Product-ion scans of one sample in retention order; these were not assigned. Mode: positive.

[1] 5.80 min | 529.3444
strong, >40%:
89.055 97.104 109.067 149.102 182.078 183.138 191.153 194.088 217.120 229.119 257.138 345.217 371.274 387.142 413.250 415.281 527.291 527.329

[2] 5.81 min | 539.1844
strong, >40%:
539.189
medium, 10-40%:
249.223 348.117
weak, <10%:
123.117 135.121 137.096 151.181 159.118 169.125 189.156 222.966 223.088 254.139 265.142 347.123 348.147 351.178 366.215

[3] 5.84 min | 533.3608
strong, >40%:
163.074 165.140 167.098 223.100 251.157 267.156 277.103 357.148 378.194 379.178 414.410 482.851 498.987 511.818 530.380 531.245 531.307 531.363

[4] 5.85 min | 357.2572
strong, >40%:
357.262
medium, 10-40%:
123.082 135.121 140.118 151.066 153.097 164.156 197.132 197.975 240.146 259.109 277.169 294.234 299.125 321.357 333.900 338.193 340.185

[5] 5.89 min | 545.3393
strong, >40%:
192.189 225.050 246.117 321.199 375.236 423.185 543.333 545.344
medium, 10-40%:
121.099 217.011 260.174 261.190 295.814 339.249 374.149 395.283 412.152 485.273

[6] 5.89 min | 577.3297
strong, >40%:
109.065 123.031 165.071 189.104 227.137 229.116 255.967 283.162 291.129 293.207 307.142 335.182 349.128 361.198 575.313 575.352 575.411 577.333

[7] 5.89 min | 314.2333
strong, >40%:
105.026 149.060
medium, 10-40%:
123.106 149.014 149.031 150.066 157.084 163.002 173.098 183.141 220.251 224.181 249.232 257.042 277.222 278.211 279.235 295.238

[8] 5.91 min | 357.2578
strong, >40%:
163.076 357.262
medium, 10-40%:
105.029 118.055 155.102 181.058 181.101 189.121 201.131 249.113 257.196 263.177 291.150 311.165 322.261 324.230 338.234 355.154

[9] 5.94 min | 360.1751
strong, >40%:
163.075
medium, 10-40%:
105.033 164.079 358.267
weak, <10%:
105.054 106.037 136.921 165.087 211.210 259.207 261.175 279.136 325.229 327.254 342.267 351.212 357.250 358.159

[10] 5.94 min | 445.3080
strong, >40%:
445.311
medium, 10-40%:
423.177 443.282
weak, <10%:
135.114 149.092 208.050 248.212 282.172 289.010 297.165 331.191 365.141 366.253 405.156 405.357 431.101 439.306 443.242

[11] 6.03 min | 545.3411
strong, >40%:
545.341
medium, 10-40%:
111.079 193.148 209.157 255.136 271.119 291.160 295.064 313.170 319.188 329.204 349.165 429.268 445.242 445.295 489.361 517.215 543.330

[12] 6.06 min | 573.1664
strong, >40%:
365.134 573.171
medium, 10-40%:
113.058 151.110 197.054 199.108 209.053 215.135 223.127 275.101 301.167 354.912 403.209 406.202 425.228 431.208 570.796 571.338

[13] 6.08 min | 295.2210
strong, >40%:
99.044 105.071 133.103 149.092 158.102 165.127 167.106 177.119 179.142 183.003 185.137 231.203 265.157 277.211 278.217 281.131 285.072 293.209

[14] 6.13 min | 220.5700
strong, >40%:
105.034 197.010 209.062 215.024
medium, 10-40%:
106.039 131.002 136.993 160.987 163.101 164.073 189.058 196.978 198.031 213.951 215.100 216.024 217.990 218.067

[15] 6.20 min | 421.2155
strong, >40%:
341.266 342.268 405.172
medium, 10-40%:
167.034 201.151 205.056 224.113 235.985 320.215 337.154 353.259 365.156 365.700 367.672 382.158 383.157 400.870 419.183

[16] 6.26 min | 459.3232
strong, >40%:
459.329
medium, 10-40%:
242.820 415.243
weak, <10%:
133.087 171.079 187.151 229.038 239.165 261.107 275.164 277.096 286.992 291.188 329.266 363.313 385.303 434.145 437.185

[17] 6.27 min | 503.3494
strong, >40%:
503.353
medium, 10-40%:
233.085
weak, <10%:
195.121 219.138 223.103 277.219 289.189 295.174 306.165 347.229 363.206 447.736 472.575 478.328 486.336 500.315 501.281 501.323

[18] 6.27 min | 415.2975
strong, >40%:
109.027 149.046 187.018 187.146 193.126 196.080 221.112 227.107 231.164 269.220 271.084 299.135 319.281 349.128 353.293 357.122 401.216 413.278

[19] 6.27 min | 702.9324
strong, >40%:
116.074 134.092 166.091 287.161 323.198 343.259 387.246 421.291 424.197 435.272 511.336 533.368 573.820 647.372 692.456 699.414 700.424 701.401

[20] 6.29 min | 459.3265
strong, >40%:
459.328
medium, 10-40%:
93.069 94.072 114.103 136.125 147.112 223.976 231.119 247.096 265.226 275.114 275.154 311.020 373.237 393.204 398.147 443.213 457.250

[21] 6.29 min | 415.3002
strong, >40%:
415.301
medium, 10-40%:
113.060 136.134 181.122 245.022 319.204 369.254 394.227 395.022
weak, <10%:
239.113 243.096 275.250 286.847 327.143 333.249 404.234 408.188 413.261

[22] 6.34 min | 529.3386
strong, >40%:
134.092 175.132 209.036 223.100 226.085 248.139 271.144 285.160 371.251 413.283 424.482 440.124 448.320 455.246 507.488 526.801 527.332 527.371

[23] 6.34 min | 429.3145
strong, >40%:
429.316
medium, 10-40%:
111.081 121.049 145.018 177.130 223.064 226.112 271.155 281.169 317.197 427.303
weak, <10%:
135.084 183.117 201.100 269.181 291.021 315.150 411.352

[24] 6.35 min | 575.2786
strong, >40%:
575.284
medium, 10-40%:
89.061 133.085 177.087 177.114 209.122 333.104 335.223 345.132 363.263 369.243 383.171 455.335 495.399 496.341 548.290 573.340 573.387

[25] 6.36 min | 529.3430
strong, >40%:
86.107 115.077 147.112 159.119 233.082 237.113 242.295 292.228 303.196 327.227 332.127 390.283 412.258 433.291 434.253 519.274 526.245 527.339

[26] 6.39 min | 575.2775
strong, >40%:
575.285
medium, 10-40%:
123.041 124.082 133.089 177.117 250.189 261.107 261.145 276.129 277.103 279.122 319.196 354.207 399.277 554.406 557.265 573.353 573.410

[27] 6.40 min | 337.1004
strong, >40%:
337.105
medium, 10-40%:
103.078 171.013 205.119 249.144 261.097 283.166 291.130 291.195 319.221 329.240 335.187 335.251
weak, <10%:
321.171

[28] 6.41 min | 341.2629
strong, >40%:
163.073 341.266
medium, 10-40%:
81.064 107.085 131.015 177.132 228.188 231.164 240.230 241.181 253.162 271.132 277.159 281.205 283.169 294.240 298.120 325.256

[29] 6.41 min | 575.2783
strong, >40%:
575.283
medium, 10-40%:
93.071 143.075 162.078 228.131 235.132 239.082 239.150 243.142 293.182 309.172 375.207 383.288 411.199 414.209 511.362 573.339 573.385

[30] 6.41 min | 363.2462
strong, >40%:
363.250
medium, 10-40%:
107.075 137.077 137.142 149.092 151.107 173.009 189.044 195.105 221.141 235.080 249.113 254.231 291.164 300.911 353.203 361.201 361.231

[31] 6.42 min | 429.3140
strong, >40%:
324.331 325.331 429.320
medium, 10-40%:
155.104 169.094 187.127 233.060 261.055 304.181 320.137 335.116 355.208 355.283 379.185 391.267 411.223 415.291 427.148

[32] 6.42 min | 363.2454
strong, >40%:
363.250
medium, 10-40%:
111.081 143.120 169.117 177.109 189.047 224.065 229.071 232.052 233.070 235.200 240.207 335.171 335.211 337.121 345.136 345.219 361.069

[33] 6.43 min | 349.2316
strong, >40%:
349.231
medium, 10-40%:
101.060 125.100 132.091 181.122 229.077 233.067 249.040 251.122 255.175 287.198 293.145 305.144 326.874 331.198 332.293 333.245 347.218

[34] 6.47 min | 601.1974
strong, >40%:
107.085 133.091 205.042 233.078 234.086 252.168 301.178 311.171 366.177 381.056 381.093 403.162 518.376 598.370 599.351
medium, 10-40%:
223.201 447.710 546.361

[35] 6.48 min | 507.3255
strong, >40%:
133.086 507.326
medium, 10-40%:
85.103 89.059 241.107 254.145 261.191 277.176 283.173 287.141 357.208 405.048 412.153 429.318 457.122 489.922 490.795 498.499

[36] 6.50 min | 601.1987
strong, >40%:
601.202
medium, 10-40%:
233.078 381.092 382.105 479.170
weak, <10%:
107.077 193.163 199.100 231.059 245.159 265.161 319.233 371.222 427.223 518.378 520.378 545.342 593.926

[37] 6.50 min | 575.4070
strong, >40%:
575.415
medium, 10-40%:
149.048 162.995 186.096 455.332 459.254 465.274 530.902 573.397
weak, <10%:
159.063 163.079 174.142 275.121 353.204 534.846 555.354 560.326 572.325

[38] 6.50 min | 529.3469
strong, >40%:
527.335 529.347
medium, 10-40%:
85.103 141.166 151.095 165.086 183.036 204.999 211.175 236.065 305.150 369.205 413.318 445.289 451.221 509.395 510.769 526.415

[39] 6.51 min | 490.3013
strong, >40%:
85.103 198.137 283.161 301.168 419.181 465.218 487.298 487.360 488.372 488.768
medium, 10-40%:
167.183 188.005 217.194 311.217 317.211 453.298 471.325 488.278

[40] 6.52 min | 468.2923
strong, >40%:
468.297
medium, 10-40%:
85.103 89.060 113.132 131.077 133.085 167.044 175.137 177.090 177.112 181.087 248.123 259.120 278.098 283.168 313.211 465.308 465.821

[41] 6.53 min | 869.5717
strong, >40%:
869.578
weak, <10%:
220.070 293.182 299.159 330.307 371.168 378.216 397.265 406.949 425.236 508.354 562.665 617.335 633.346 712.039 745.753 848.961 865.627

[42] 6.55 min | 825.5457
strong, >40%:
825.556
weak, <10%:
161.128 164.044 193.154 228.210 256.127 386.104 386.194 437.084 481.277 573.107 576.411 598.351 607.402 636.408 788.486 822.603 823.943

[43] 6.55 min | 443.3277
strong, >40%:
89.057 97.063 177.112 189.055 205.090 209.143 221.138 283.166 284.861 319.160 325.059 393.682 401.181 431.742 435.300 435.802 437.230 441.316

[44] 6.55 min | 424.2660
strong, >40%:
97.098 115.077 129.087 158.105 175.095 177.114 207.115 276.149 293.210 309.169 369.128 391.177 394.211 404.138 407.203 408.320 421.263 421.762

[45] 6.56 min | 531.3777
strong, >40%:
109.100 165.084 229.125 235.072 235.130 261.110 285.170 287.148 313.221 315.656 322.214 372.265 413.267 417.259 465.325 485.235 529.304 529.359

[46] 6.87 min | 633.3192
strong, >40%:
633.325
medium, 10-40%:
513.372 631.430
weak, <10%:
89.059 133.084 146.967 183.138 216.188 247.149 265.109 297.172 301.115 314.136 330.152 333.245 415.178 559.345 599.398

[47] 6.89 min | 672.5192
strong, >40%:
672.527
medium, 10-40%:
105.069 115.111 116.120 117.096 173.153 189.052 208.122 231.193 281.169 354.383 361.273 406.002 486.767 575.415 575.469 576.424 670.761

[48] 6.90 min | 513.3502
strong, >40%:
513.355
medium, 10-40%:
154.968 165.020 199.089 249.144 257.189 259.183 303.196 315.182 358.685 361.236 389.237 397.271 400.990 401.122 455.312 457.327 494.287

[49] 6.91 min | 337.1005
strong, >40%:
337.103
medium, 10-40%:
145.018 152.101 161.013 193.122 199.031 218.037 225.041 233.170 235.044 267.101 267.169 291.157 291.208 298.172 315.151 316.145
weak, <10%:
321.196

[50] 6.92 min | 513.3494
strong, >40%:
97.080 117.087 175.127 186.134 214.173 222.141 251.154 272.261 289.172 302.718 383.296 433.212 470.093 475.306 479.745 495.337 511.219 511.335

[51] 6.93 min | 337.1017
strong, >40%:
337.104
medium, 10-40%:
176.066 193.121 219.179 225.044 231.036 235.047 261.197 268.160 273.172 280.091 293.882 294.206 312.146 315.147 317.155 319.258 320.205

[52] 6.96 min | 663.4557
strong, >40%:
663.465
medium, 10-40%:
121.101 176.135 186.102 197.135 286.194 287.125 302.213 333.963 336.267 337.112 380.953 399.708 413.311 432.260 440.205 469.321 600.844

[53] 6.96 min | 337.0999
strong, >40%:
185.011 193.132 263.203 290.153 319.849 335.227 335.265
medium, 10-40%:
189.006 189.162 217.042 273.186 291.209 294.203 303.179

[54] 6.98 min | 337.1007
strong, >40%:
337.105
medium, 10-40%:
151.970 155.040 193.132 294.203 303.179 335.179 335.258
weak, <10%:
255.248 277.186 290.926 293.210 319.233

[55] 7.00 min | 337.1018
strong, >40%:
337.105
medium, 10-40%:
91.055 93.071 109.100 163.078 202.999 222.125 267.159 285.126 287.154 294.206 295.211 321.178 335.153 335.201 335.254
weak, <10%:
303.196 319.204

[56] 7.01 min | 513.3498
strong, >40%:
219.135 222.039 289.182 294.172 305.189 308.105 371.258 397.198 398.274 398.302 421.078 439.297 445.277 455.225 475.531 475.753 511.191 511.344

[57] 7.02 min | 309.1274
strong, >40%:
309.131
medium, 10-40%:
277.211
weak, <10%:
95.050 99.080 109.100 123.115 132.983 164.118 182.126 211.245 213.043 218.876 223.874 225.857 236.779 255.859 265.177 307.223

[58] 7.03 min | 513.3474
strong, >40%:
513.352
medium, 10-40%:
95.012 249.148 323.198 397.284 406.002 437.301 449.271 450.010 454.294 455.098 455.315 467.416 482.300 498.213 501.281 503.311 511.827

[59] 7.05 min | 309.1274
strong, >40%:
309.131
weak, <10%:
81.075 101.096 193.157 229.053 236.941 237.874 242.894 244.215 258.872 262.228 268.851 285.130 289.213 305.353 307.229 307.277

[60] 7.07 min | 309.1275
strong, >40%:
309.129
medium, 10-40%:
224.172 249.182 261.219
weak, <10%:
165.132 225.178 243.207 250.844 258.004 258.862 264.182 293.213 295.101 307.280

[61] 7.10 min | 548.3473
strong, >40%:
548.350
medium, 10-40%:
133.085 153.050 166.091 177.111 188.098 211.127 222.137 249.204 270.892 308.224 361.239 408.240 536.989 537.359 545.397 545.709 546.406

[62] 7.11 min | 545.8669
strong, >40%:
89.062 117.090 127.153 133.083 155.181 173.147 177.114 235.086 249.153 267.839 272.182 310.220 357.283 389.240 409.258 410.730 537.362 543.394

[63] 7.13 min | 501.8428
strong, >40%:
111.119 117.091 133.086 155.084 166.088 177.111 289.166 403.228 493.331
medium, 10-40%:
87.030 196.079 223.142 241.097 276.159 418.255 437.233 489.785 499.380

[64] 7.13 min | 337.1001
strong, >40%:
337.104
medium, 10-40%:
91.047 99.116 161.063 205.050 278.241 297.172 318.955 335.106 335.182 335.255
weak, <10%:
175.011 222.972 258.875 268.097 311.182

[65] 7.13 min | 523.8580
strong, >40%:
125.143 193.104 204.996 231.104 254.135 299.156 312.127 377.205 385.169 403.234 405.200 417.226 443.326 447.251 467.079 501.294 503.208 516.342

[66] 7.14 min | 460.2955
strong, >40%:
460.298
medium, 10-40%:
351.199
weak, <10%:
85.105 97.100 99.116 133.085 154.092 177.112 210.118 289.158 303.106 449.308 449.810 450.815 457.345 457.842 458.351 458.789

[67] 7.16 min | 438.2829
strong, >40%:
438.286
medium, 10-40%:
99.106 133.085 177.125 195.124 232.131 232.803 253.153 273.001 276.153 294.866 307.148 329.667 371.854 427.297 427.795 432.160 435.788

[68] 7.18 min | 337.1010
strong, >40%:
337.104
medium, 10-40%:
246.858 335.182
weak, <10%:
237.201 292.204 295.197 329.197 335.259

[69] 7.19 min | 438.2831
strong, >40%:
438.287
medium, 10-40%:
99.118 108.087 114.139 133.084 205.124 240.930 283.243 296.160 297.199 299.194 311.171 333.169 349.184 354.173 377.206 421.193 427.296

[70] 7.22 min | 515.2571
strong, >40%:
515.261
medium, 10-40%:
388.774 435.379
weak, <10%:
239.147 290.943 301.188 304.171 327.245 385.189 395.311 411.276 412.335 415.292 435.295 465.957 487.338 508.112 513.355

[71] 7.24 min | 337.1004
strong, >40%:
337.103
medium, 10-40%:
150.113 179.113 212.123 223.070 293.155 294.189 295.862 335.197
weak, <10%:
85.028

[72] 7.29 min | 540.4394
strong, >40%:
523.421 540.446
medium, 10-40%:
89.061 133.086 177.109 285.279 327.201 328.200 329.304 524.422
weak, <10%:
81.032 107.073 197.227 273.179 283.158 457.348 458.354 466.310

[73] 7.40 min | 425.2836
strong, >40%:
425.288
weak, <10%:
142.937 163.015 167.021 173.143 223.115 232.071 244.044 249.075 255.067 256.095 311.151 347.308 357.224 360.181 378.330 414.250 421.104

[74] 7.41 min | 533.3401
strong, >40%:
533.347
medium, 10-40%:
89.059 115.079 141.166 175.121 177.117 199.123 211.121 233.173 238.916 377.230 429.998 443.331 457.342 483.324 525.310 530.870 531.209

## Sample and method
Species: Homo sapiens
Instrument: maXis
Run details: method: reverse phase C18, positive ESI, Maxis Impact II; time: Week 4; clinical group: healthy; material: skin swab, upper back
Title: Lululemon clothes study
Keywords: clothes, beauty
Accession: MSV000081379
